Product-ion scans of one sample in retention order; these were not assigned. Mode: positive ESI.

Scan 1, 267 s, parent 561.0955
Ion m/z	RA
256.0739	33
257.0778	4
272.0686	100
273.0724	17
290.0350	48
291.0370	8
292.0331	15
306.0298	6

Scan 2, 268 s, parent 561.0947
Ion m/z	RA
256.0738	100
257.0773	16
272.0688	44
273.0725	8
290.0350	25
291.0382	5
292.0339	6
306.0295	15
308.0261	4

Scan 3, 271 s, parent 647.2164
Ion m/z	RA
193.0503	100
194.0526	13
205.0508	19
229.1249	17
273.1132	93
274.1146	18
291.1243	17
303.0717	18
321.0814	61
339.0922	20

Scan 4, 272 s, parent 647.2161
Ion m/z	RA
123.0427	28
191.0355	18
193.0511	90
195.0294	19
229.1247	20
273.1119	100
291.1227	25
321.0831	55
339.0905	20
437.1926	27

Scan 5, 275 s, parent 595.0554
Ion m/z	RA
290.0351	100
291.0380	15
292.0327	26
306.0301	52
307.0333	8
308.0283	14

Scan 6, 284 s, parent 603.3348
Ion m/z	RA
123.0427	14
129.0558	8
181.0852	10
279.1241	8
297.1722	11
311.1454	16
329.1585	36
471.2565	51
472.2594	17
603.3328	100

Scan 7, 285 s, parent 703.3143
Ion m/z	RA
95.0500	29
123.0440	9
137.0577	8
181.0864	7
193.0842	10
197.0790	7
209.0788	8
231.1006	8
539.3173	7
701.3712	100

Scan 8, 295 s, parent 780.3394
Ion m/z	RA
123.0438	19
184.0747	19
191.1808	19
193.0467	18
256.0739	16
282.0441	22
472.2166	100
473.2179	44
490.2252	51
491.2285	27

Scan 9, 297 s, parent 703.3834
Ion m/z	RA
123.0430	15
137.0588	13
181.0833	14
195.1029	11
209.0794	21
223.0976	12
255.1217	16
329.1539	13
541.3356	13
703.3854	100

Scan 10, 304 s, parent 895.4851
Ion m/z	RA
488.2811	42
504.2763	59
505.2788	24
516.2733	65
532.2699	100
533.2711	26
615.3425	34
631.3340	42
714.4085	23
730.4073	21

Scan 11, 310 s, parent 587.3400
Ion m/z	RA
123.0418	19
179.0683	11
181.0817	12
209.0782	15
267.1224	11
297.1688	23
313.1657	28
455.2627	37
456.2682	14
587.3417	100

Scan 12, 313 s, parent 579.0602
Ion m/z	RA
290.0349	100
291.0376	20
292.0317	33
293.0353	5

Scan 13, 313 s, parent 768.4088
Ion m/z	RA
142.0264	11
222.0894	12
334.1645	6
337.2750	100
338.2787	28
432.1404	30
433.1473	6

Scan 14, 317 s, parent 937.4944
Ion m/z	RA
486.2630	21
514.2577	17
546.2853	100
547.2878	39
574.2798	77
575.2841	37
673.3494	54
674.3548	28
772.4205	24
773.4197	15

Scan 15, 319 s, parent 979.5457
Ion m/z	RA
334.1764	100
346.1787	50
360.1918	54
397.2436	20
445.2466	94
516.2817	29
542.2956	39
638.3862	43
639.3879	24
756.4325	22

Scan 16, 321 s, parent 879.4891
Ion m/z	RA
488.2799	66
489.2831	21
498.2650	10
516.2747	100
517.2778	33
518.2816	6
615.3432	51
616.3464	21
714.4110	21
715.4150	11

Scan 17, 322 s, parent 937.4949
Ion m/z	RA
470.2686	65
498.2628	58
530.2953	81
546.2836	35
558.2832	100
559.2888	33
597.3311	54
657.3562	59
658.3593	31
756.4221	35

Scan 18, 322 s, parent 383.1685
Ion m/z	RA
123.0407	24
253.1252	22
255.1199	25
265.1174	20
293.1148	19
309.1893	41
311.1634	18
337.1822	100
338.1523	20
338.1817	27

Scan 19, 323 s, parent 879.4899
Ion m/z	RA
488.2803	67
489.2847	24
498.2634	9
516.2753	100
517.2788	36
518.2802	7
615.3433	53
616.3463	23
714.4132	24
715.4160	10

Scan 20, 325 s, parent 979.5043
Ion m/z	RA
486.2611	14
588.2960	100
589.2996	39
590.3021	8
616.2908	76
617.2941	30
715.3578	48
716.3624	22
814.4284	22
815.4317	9

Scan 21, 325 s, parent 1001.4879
Ion m/z	RA
123.0441	5
137.0602	6
141.0923	6
181.0847	6
221.1159	5
253.1053	6
255.1242	7
397.1880	5
983.3377	4
1001.4897	100

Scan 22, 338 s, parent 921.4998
Ion m/z	RA
470.2694	52
498.2646	61
530.2907	93
531.2946	33
558.2854	100
559.2883	38
597.3339	34
657.3538	62
658.3580	28
756.4225	32

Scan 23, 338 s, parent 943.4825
Ion m/z	RA
99.0442	1
195.0998	2
311.1482	1
736.3922	1
750.4034	1
796.4158	2
883.4612	6
884.4644	3
885.4604	1
943.4827	100

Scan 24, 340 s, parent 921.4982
Ion m/z	RA
470.2691	46
498.2654	49
530.2908	99
531.2943	31
558.2840	100
559.2892	55
597.3348	36
657.3533	71
658.3560	31
756.4241	38

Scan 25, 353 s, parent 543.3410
Ion m/z	RA
99.0427	11
123.0415	22
137.0571	18
181.0855	12
197.0788	14
209.0803	13
237.1131	18
407.2412	100
408.2447	17
543.3371	15

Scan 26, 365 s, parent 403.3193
Ion m/z	RA
109.1051	10
123.0417	13
123.0809	12
137.0992	7
173.1324	6
182.0862	7
183.0664	7
195.0945	7
255.1228	20
403.3186	100

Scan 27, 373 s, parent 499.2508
Ion m/z	RA
123.0418	100
137.0572	38
179.0691	26
181.0815	30
193.0840	27
195.0989	36
197.0787	33
223.0941	43
251.1270	35
295.1539	28

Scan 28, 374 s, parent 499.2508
Ion m/z	RA
121.0638	36
123.0420	100
137.0592	59
179.0686	54
181.0853	88
195.1011	63
197.0776	47
209.0803	44
237.1099	56
255.1192	50

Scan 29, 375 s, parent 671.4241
Ion m/z	RA
123.0421	3
151.0742	3
360.2162	50
361.2176	9
407.2406	53
408.2450	11
615.3646	4
668.3879	5
669.4009	3
671.4241	100

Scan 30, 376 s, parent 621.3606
Ion m/z	RA
477.9940	2
519.2947	3
521.3080	6
540.0049	5
558.0156	1
565.2952	3
618.3689	2
619.3614	2
619.4434	3
621.3605	100

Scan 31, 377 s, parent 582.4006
Ion m/z	RA
169.0500	23
202.1239	17
204.1393	29
230.1180	82
232.1342	100
248.1285	24
276.1242	75
294.1349	27
304.1188	40
322.1305	58

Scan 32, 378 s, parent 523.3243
Ion m/z	RA
465.2453	14
467.2615	7
521.3094	98
523.3239	100

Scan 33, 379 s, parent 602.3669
Ion m/z	RA
123.0415	1
428.2383	2
472.2314	1
490.2433	1
502.3136	1
528.2931	1
546.3045	11
547.3068	4
548.3179	4
602.3669	100

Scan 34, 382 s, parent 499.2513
Ion m/z	RA
123.0420	100
123.0814	31
137.0584	37
181.0840	42
195.0985	26
197.0776	27
209.0787	39
221.1160	29
237.1116	45
499.2507	36

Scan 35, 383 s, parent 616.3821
Ion m/z	RA
123.0428	1
181.0826	1
197.0803	1
255.1194	1
329.1597	1
560.3214	8
561.3229	3
562.3333	5
563.3414	1
616.3818	100

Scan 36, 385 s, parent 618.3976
Ion m/z	RA
123.0427	11
137.0577	7
181.0842	8
197.0794	9
329.1585	7
540.0045	14
558.0123	7
560.3207	7
616.3815	72
618.3978	100

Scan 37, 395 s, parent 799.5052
Ion m/z	RA
184.0742	4
279.1572	11
360.2154	3
407.2408	36
408.2449	8
488.2983	29
489.2999	7
663.4066	16
664.4128	6
799.5079	100

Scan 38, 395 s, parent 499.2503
Ion m/z	RA
123.0421	100
137.0571	49
179.0683	29
181.0847	89
197.0817	41
209.0787	58
221.1149	31
237.1131	60
295.1556	38
499.2483	29

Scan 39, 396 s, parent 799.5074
Ion m/z	RA
123.0423	4
137.0569	5
151.0742	4
407.2406	43
408.2441	10
488.2986	40
489.3001	11
663.4084	11
664.4112	6
799.5067	100

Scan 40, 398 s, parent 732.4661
Ion m/z	RA
602.3310	1
674.3889	1
676.4031	6
677.4058	2
730.4507	11
732.4662	100

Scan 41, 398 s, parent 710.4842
Ion m/z	RA
284.1291	78
286.1445	45
302.1393	74
312.1245	25
330.1345	98
348.1448	69
358.1290	25
376.1394	100
386.1969	49
394.1511	33

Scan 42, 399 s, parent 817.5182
Ion m/z	RA
123.0417	2
137.0573	2
197.0824	2
209.0799	2
237.1118	2
251.1286	1
283.1139	1
415.1905	1
761.4536	3
817.5177	100

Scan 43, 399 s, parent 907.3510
Ion m/z	RA
123.0420	3
137.0584	3
177.0900	2
181.0859	3
209.0769	2
211.0901	2
407.2465	4
651.4065	14
652.4085	4
907.3496	100

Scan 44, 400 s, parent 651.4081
Ion m/z	RA
279.1578	3
593.3294	4
595.3444	6
596.3495	2
649.3926	39
651.4078	100

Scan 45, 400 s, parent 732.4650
Ion m/z	RA
674.3882	7
676.4022	5
730.4500	90
732.4648	100

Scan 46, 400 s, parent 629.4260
Ion m/z	RA
123.0417	55
175.0767	35
203.0706	83
221.0806	38
237.1109	35
249.1505	35
255.1227	45
277.1434	100
305.1385	60
329.1593	36

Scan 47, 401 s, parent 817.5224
Ion m/z	RA
123.0429	7
137.0583	6
181.0848	4
193.0863	6
195.1010	5
197.0780	5
329.1577	4
761.4452	4
814.5347	5
817.5222	100

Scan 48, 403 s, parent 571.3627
Ion m/z	RA
81.0707	7
167.0343	11
177.0549	5
193.0502	100
194.0536	11
195.0293	8
205.0496	8
219.0653	5
273.1128	12

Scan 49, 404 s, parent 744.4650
Ion m/z	RA
123.0431	1
181.0837	1
237.1103	1
255.1203	1
632.3391	1
688.4022	6
689.4077	2
690.4169	5
691.4199	2
744.4652	100

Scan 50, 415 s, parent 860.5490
Ion m/z	RA
123.0416	1
197.0785	1
804.4868	3
805.4896	1
858.5344	9
860.5493	100

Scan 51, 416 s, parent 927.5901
Ion m/z	RA
123.0419	9
137.0588	6
197.0791	6
266.1479	8
279.1595	13
360.2188	6
407.2420	14
616.3817	7
663.4092	14
927.5931	100

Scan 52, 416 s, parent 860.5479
Ion m/z	RA
804.4866	3
805.4872	1
858.5327	12
860.5486	100

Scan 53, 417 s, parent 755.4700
Ion m/z	RA
123.0418	5
137.0577	3
195.0983	3
197.0800	3
237.1114	3
255.1192	3
281.1378	3
699.4050	4
753.4568	4
755.4706	100

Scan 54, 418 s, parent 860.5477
Ion m/z	RA
802.4730	2
804.4871	3
858.5333	56
860.5477	100

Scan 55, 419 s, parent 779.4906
Ion m/z	RA
123.0424	1
721.4146	1
723.4265	4
724.4309	1
777.4755	26
779.4907	100

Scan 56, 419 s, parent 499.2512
Ion m/z	RA
123.0426	100
137.0578	57
179.0696	42
181.0838	80
195.0993	43
237.1099	83
255.1211	52
295.1542	57
369.1920	39
499.2556	40

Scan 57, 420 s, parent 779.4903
Ion m/z	RA
721.4107	7
723.4317	4
777.4753	96
779.4893	100

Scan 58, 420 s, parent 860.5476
Ion m/z	RA
123.0424	3
137.0577	3
181.0854	2
211.0959	2
237.1121	3
279.1597	2
385.1834	2
804.4836	2
858.5322	10
860.5475	100

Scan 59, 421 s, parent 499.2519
Ion m/z	RA
123.0417	100
137.0582	51
179.0678	46
181.0848	80
193.0842	41
195.1000	64
209.0797	46
223.0942	42
237.1090	50
295.1515	48

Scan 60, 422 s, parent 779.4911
Ion m/z	RA
123.0433	1
209.0805	1
255.1217	1
385.1819	1
649.3605	1
721.4113	2
723.4260	4
724.4330	2
777.4754	23
779.4909	100

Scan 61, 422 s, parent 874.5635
Ion m/z	RA
872.5480	77
874.5624	100

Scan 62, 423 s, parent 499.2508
Ion m/z	RA
123.0425	100
137.0571	43
177.0894	36
181.0840	75
195.0995	58
197.0798	42
209.0806	41
223.0953	44
237.1101	75
255.1213	37

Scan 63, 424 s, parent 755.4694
Ion m/z	RA
123.0417	2
137.0578	2
181.0839	1
195.1008	2
209.0798	1
253.1054	2
257.0818	1
699.4075	4
753.4623	1
755.4693	100

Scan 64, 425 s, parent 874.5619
Ion m/z	RA
123.0421	4
137.0578	4
195.0991	4
818.4938	4
872.5476	90
874.5625	100

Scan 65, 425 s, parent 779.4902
Ion m/z	RA
123.0418	5
137.0582	10
181.0849	7
193.0856	5
237.1096	8
255.1202	10
403.1914	5
776.5240	6
777.4765	29
779.4882	100

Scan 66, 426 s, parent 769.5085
Ion m/z	RA
269.0824	25
287.0922	34
315.0869	73
333.0972	100
351.1090	73
361.0927	28
371.1502	39
379.1029	68
389.1600	72
445.2224	57

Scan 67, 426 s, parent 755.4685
Ion m/z	RA
123.0415	7
137.0575	3
195.0987	3
197.0774	3
209.0789	4
255.1199	4
699.4066	4
700.4103	3
753.4449	3
755.4697	100

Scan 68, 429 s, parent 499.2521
Ion m/z	RA
123.0422	97
137.0583	66
181.0848	100
193.0856	40
195.1002	48
209.0775	45
237.1092	36
255.1217	58
267.1218	38
309.1670	44

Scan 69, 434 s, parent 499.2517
Ion m/z	RA
123.0423	100
137.0576	36
179.0678	40
181.0831	61
195.1001	36
197.0773	54
237.1101	58
253.1053	41
255.1192	48
267.1212	33

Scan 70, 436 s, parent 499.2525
Ion m/z	RA
123.0425	100
137.0583	30
181.0843	55
193.0850	30
195.0990	32
197.0797	31
209.0796	26
237.1104	31
255.1204	35
499.2544	35

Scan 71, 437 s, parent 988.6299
Ion m/z	RA
932.5680	2
986.6162	35
988.6306	100

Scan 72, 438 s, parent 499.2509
Ion m/z	RA
121.0630	36
123.0426	100
137.0581	56
179.1046	36
181.0841	67
195.0983	40
209.0771	46
223.0942	43
237.1106	60
255.1215	58

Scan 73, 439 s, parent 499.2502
Ion m/z	RA
123.0416	100
137.0579	41
181.0836	82
195.1016	48
223.0951	37
237.1097	68
267.1215	35
295.1531	39
497.2695	35
499.2527	39

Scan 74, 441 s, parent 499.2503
Ion m/z	RA
123.0417	100
137.0566	46
181.0847	75
193.0822	41
195.1025	46
197.0811	40
209.0776	49
237.1098	54
255.1208	50
369.1864	38

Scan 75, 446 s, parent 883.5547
Ion m/z	RA
123.0424	3
137.0567	2
193.0830	1
209.0813	2
237.1096	2
255.1237	2
827.4907	2
828.4930	2
881.5347	2
883.5533	100

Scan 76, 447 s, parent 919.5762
Ion m/z	RA
123.0417	1
863.5127	3
864.5152	1
865.5213	1
919.5757	100

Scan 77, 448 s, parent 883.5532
Ion m/z	RA
123.0413	5
195.0994	3
197.0795	3
237.1132	3
255.1206	4
281.1316	3
483.2636	3
827.4899	4
881.5405	4
883.5562	100

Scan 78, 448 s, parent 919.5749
Ion m/z	RA
123.0411	1
266.1504	1
863.5110	3
864.5167	1
919.5748	100

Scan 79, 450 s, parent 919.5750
Ion m/z	RA
123.0413	1
137.0592	1
255.1214	1
266.1508	1
279.1570	1
311.1471	1
863.5103	2
864.5112	1
865.5165	1
919.5750	100

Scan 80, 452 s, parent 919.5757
Ion m/z	RA
123.0431	2
137.0588	2
197.0784	1
237.1078	1
251.1298	1
255.1174	1
267.1258	1
517.2693	1
863.5146	2
919.5756	100

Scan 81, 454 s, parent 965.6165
Ion m/z	RA
123.0416	6
137.0586	7
197.0791	6
209.0794	6
211.0943	6
237.1092	7
251.1254	5
311.1493	6
329.1527	5
965.6180	100

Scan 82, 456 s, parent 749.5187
Ion m/z	RA
123.0432	4
137.0591	4
181.0858	3
195.0991	2
237.1110	3
329.1570	2
387.1978	3
693.4552	5
747.5040	23
749.5193	100

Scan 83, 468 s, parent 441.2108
Ion m/z	RA
121.0616	37
123.0429	100
137.0585	45
181.0834	47
193.0864	36
197.0800	41
209.0811	48
223.0968	34
237.1095	64
255.1213	39

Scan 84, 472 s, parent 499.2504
Ion m/z	RA
123.0424	100
137.0570	31
177.0904	31
181.0842	66
223.0946	39
237.1098	44
251.1266	35
255.1224	63
295.1515	37
309.1679	29

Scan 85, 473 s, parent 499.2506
Ion m/z	RA
123.0422	100
137.0576	65
179.0682	50
181.0837	84
195.0993	55
209.0793	48
235.1294	34
237.1100	86
255.1210	44
497.2712	33

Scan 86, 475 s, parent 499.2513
Ion m/z	RA
123.0425	100
137.0572	49
179.0667	48
181.0845	95
193.0839	49
195.1001	63
237.1100	72
251.1291	52
255.1211	49
295.1508	56

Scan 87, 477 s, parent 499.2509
Ion m/z	RA
123.0433	100
137.0585	42
181.0846	76
195.0987	38
197.0806	55
223.0948	43
237.1100	70
255.1215	43
295.1525	36
497.2711	36

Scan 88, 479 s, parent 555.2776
Ion m/z	RA
123.0422	83
137.0570	44
177.0886	34
181.0832	100
195.0990	38
223.0937	40
235.1304	32
237.1090	40
251.1263	44
267.1216	34

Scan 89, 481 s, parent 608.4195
Ion m/z	RA
123.0420	19
137.0584	8
181.0820	11
193.0840	8
197.0790	9
209.0778	9
295.1516	11
323.1472	11
605.4221	12
608.4184	100

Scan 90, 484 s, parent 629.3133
Ion m/z	RA
123.0425	100
137.0570	63
181.0832	49
183.0637	38
197.0774	48
209.0793	44
237.1077	38
255.1210	46
325.1632	46
329.1592	89

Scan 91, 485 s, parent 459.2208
Ion m/z	RA
123.0415	45
137.0580	23
181.0846	36
183.0640	20
195.1000	17
239.0877	11
255.1207	20
269.1358	21
457.3503	100
459.2235	10

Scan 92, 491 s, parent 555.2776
Ion m/z	RA
123.0419	100
137.0583	30
181.0838	49
195.0993	44
197.0787	38
209.0800	33
237.1089	38
253.1069	35
295.1515	35
307.1550	31

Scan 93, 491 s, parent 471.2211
Ion m/z	RA
123.0423	81
163.0727	52
181.0844	92
195.1000	62
207.1007	37
209.0803	100
223.0957	39
251.1286	40
255.1200	54
267.1224	68

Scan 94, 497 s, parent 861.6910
Ion m/z	RA
123.0417	4
195.0993	3
237.1092	4
255.1205	3
301.2131	4
579.4391	17
580.4412	6
583.4679	15
584.4713	8
861.6942	100

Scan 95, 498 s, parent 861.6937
Ion m/z	RA
123.0410	5
209.0804	3
237.1117	5
301.2137	6
385.1828	3
579.4389	10
580.4385	4
583.4695	20
584.4759	9
861.6923	100

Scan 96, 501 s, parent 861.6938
Ion m/z	RA
123.0403	5
181.0841	5
223.0960	5
255.1218	5
301.2134	4
579.4367	12
580.4382	6
583.4706	19
584.4744	5
861.6944	100

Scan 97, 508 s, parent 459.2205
Ion m/z	RA
123.0424	36
137.0573	22
165.0539	9
181.0837	21
183.0646	14
197.0794	15
255.1209	24
269.1392	17
457.3506	100
459.2220	8

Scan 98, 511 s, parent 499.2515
Ion m/z	RA
123.0416	100
137.0577	45
181.0839	79
195.0999	36
197.0782	49
223.0939	40
237.1107	83
255.1207	75
309.1661	32
497.2663	36

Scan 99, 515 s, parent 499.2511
Ion m/z	RA
123.0420	100
137.0577	31
181.0846	50
197.0792	31
237.1099	48
251.1266	30
253.1059	32
255.1233	56
295.1521	40
497.2719	29

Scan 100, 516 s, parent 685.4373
Ion m/z	RA
685.4370	100

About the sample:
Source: Eucasphaeria capensis
Mass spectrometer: impact HD
Preparation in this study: Fungi grown on Cheerios-based solid medium, extracted, and analysed by LC-MS/MS on a Bruker impact HD QTOF.
This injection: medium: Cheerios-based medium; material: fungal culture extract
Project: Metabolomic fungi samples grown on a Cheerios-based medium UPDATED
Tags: Metabolomic, fungi, Microbes, Cheerios
Repository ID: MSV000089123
